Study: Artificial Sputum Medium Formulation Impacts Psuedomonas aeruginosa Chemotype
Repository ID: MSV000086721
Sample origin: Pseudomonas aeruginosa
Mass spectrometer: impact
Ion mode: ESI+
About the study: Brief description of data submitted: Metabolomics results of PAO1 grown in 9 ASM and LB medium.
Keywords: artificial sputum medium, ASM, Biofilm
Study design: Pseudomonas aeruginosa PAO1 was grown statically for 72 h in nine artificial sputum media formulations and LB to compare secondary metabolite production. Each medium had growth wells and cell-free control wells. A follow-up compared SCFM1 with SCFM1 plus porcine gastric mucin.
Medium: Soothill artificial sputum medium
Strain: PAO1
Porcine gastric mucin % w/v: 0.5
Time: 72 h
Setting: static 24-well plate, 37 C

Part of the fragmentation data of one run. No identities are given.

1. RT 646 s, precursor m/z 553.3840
strong (>30%): 313.175 553.384
medium (5-30%): 263.192 314.180
weak (<5%): 264.199 312.170 315.179

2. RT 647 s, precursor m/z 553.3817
strong (>30%): 313.176 553.381
medium (5-30%): 263.194 314.179

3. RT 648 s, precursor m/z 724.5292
strong (>30%): 724.530
medium (5-30%): 86.061 222.148 240.158 468.291 650.510 685.434 721.971 722.481 722.996

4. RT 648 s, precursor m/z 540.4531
strong (>30%): 200.163 260.163 282.279 286.178 426.356 538.423 540.450
medium (5-30%): 240.157 259.152 272.195

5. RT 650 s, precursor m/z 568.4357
strong (>30%): 286.180
medium (5-30%): 260.162 272.199 284.163 287.185 288.196 304.189 310.316 566.451 568.437

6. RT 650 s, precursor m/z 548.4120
strong (>30%): 260.165 268.168 286.182
medium (5-30%): 261.171 266.156 270.185 284.162 287.184 288.197 289.204

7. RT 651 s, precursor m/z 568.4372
strong (>30%): 286.180
medium (5-30%): 260.165 261.168 272.202 287.183 288.197 304.192 534.433 566.458 568.434

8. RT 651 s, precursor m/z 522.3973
strong (>30%): 258.149 260.165 284.164
medium (5-30%): 259.151 261.168 268.170 270.182 285.167 286.182 301.207

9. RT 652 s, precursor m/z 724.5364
strong (>30%): 724.537
medium (5-30%): 240.160
weak (<5%): 109.102 155.113 210.151 229.140 467.377 468.298 652.520 685.435

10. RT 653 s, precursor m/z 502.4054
strong (>30%): 502.405
medium (5-30%): 244.170
weak (<5%): 79.055 93.077 98.070 101.072 242.199 310.214 341.101 498.746

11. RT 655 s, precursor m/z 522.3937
strong (>30%): 258.148 268.169 270.185
medium (5-30%): 240.138 259.152 260.164 261.167 284.163
weak (<5%): 159.066 184.076

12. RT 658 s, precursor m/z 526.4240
strong (>30%): 268.168 270.184
medium (5-30%): 260.166 269.171 271.187 526.422
weak (<5%): 184.073

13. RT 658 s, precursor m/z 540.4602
strong (>30%): 258.148 260.163 272.184 273.190 282.280 283.279 354.336 538.423 540.458
medium (5-30%): 198.149

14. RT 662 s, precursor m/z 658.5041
strong (>30%): 286.163 658.498
medium (5-30%): 135.083 240.157 268.156 276.174 287.169 355.338 640.497 641.584

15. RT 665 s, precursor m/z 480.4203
strong (>30%): 480.419
weak (<5%): 214.125 221.114 224.165 245.172 251.131 256.172 270.185 464.386 478.403

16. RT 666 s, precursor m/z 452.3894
strong (>30%): 452.388
medium (5-30%): 244.170 245.174
weak (<5%): 113.059 251.089 262.257 271.142 388.359 389.358 450.384

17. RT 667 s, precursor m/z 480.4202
strong (>30%): 480.420
medium (5-30%): 478.404
weak (<5%): 153.131 159.071 179.069 256.174 260.163 295.154 347.205 350.248

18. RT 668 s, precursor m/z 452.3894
strong (>30%): 452.390
medium (5-30%): 123.042 244.168 450.378
weak (<5%): 138.134 145.098 151.123 176.145 245.174 264.242

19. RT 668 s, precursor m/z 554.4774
strong (>30%): 260.165 301.213
medium (5-30%): 214.181 228.199 261.171 270.184 271.190 288.195 552.438 554.479

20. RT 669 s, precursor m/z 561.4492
strong (>30%): 561.450
medium (5-30%): 270.185
weak (<5%): 107.087 109.102 111.096 147.124 391.287 520.268 530.447 559.510

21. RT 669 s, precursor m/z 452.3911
strong (>30%): 244.170 452.388
medium (5-30%): 121.063 173.082
weak (<5%): 138.064 146.057 167.073 203.103 293.126 450.373

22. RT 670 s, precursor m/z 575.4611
strong (>30%): 294.183 575.464
medium (5-30%): 183.066 295.187 296.199 298.218 319.223
weak (<5%): 184.072 270.183 284.169

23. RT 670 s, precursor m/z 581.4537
strong (>30%): 301.213
medium (5-30%): 288.194 302.216 581.450
weak (<5%): 272.189 279.227 297.203 303.227

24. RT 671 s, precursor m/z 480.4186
strong (>30%): 480.420
medium (5-30%): 478.402
weak (<5%): 123.044 133.100 190.094 244.169 245.176 256.167 291.147 293.138

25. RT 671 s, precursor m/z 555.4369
strong (>30%): 260.163 288.195 297.204 301.213
medium (5-30%): 119.083 261.167 272.162 296.199 302.220 555.429

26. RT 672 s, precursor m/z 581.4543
strong (>30%): 301.213
medium (5-30%): 302.216 581.453
weak (<5%): 288.194

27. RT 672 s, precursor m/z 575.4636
strong (>30%): 296.201 575.465
medium (5-30%): 135.117 185.082 279.232 292.168 294.186 295.184 297.205 319.224

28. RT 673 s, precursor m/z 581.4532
strong (>30%): 301.213
medium (5-30%): 288.194 302.217 303.226 581.453
weak (<5%): 185.082 296.203 297.205

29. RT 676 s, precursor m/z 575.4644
strong (>30%): 296.201 575.465
medium (5-30%): 141.097 172.077 173.131 217.194 294.186 295.189 319.225 365.198

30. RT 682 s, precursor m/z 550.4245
strong (>30%): 286.179 288.195
medium (5-30%): 260.165 268.168 270.185 287.181 289.199 296.201
weak (<5%): 185.082 550.429
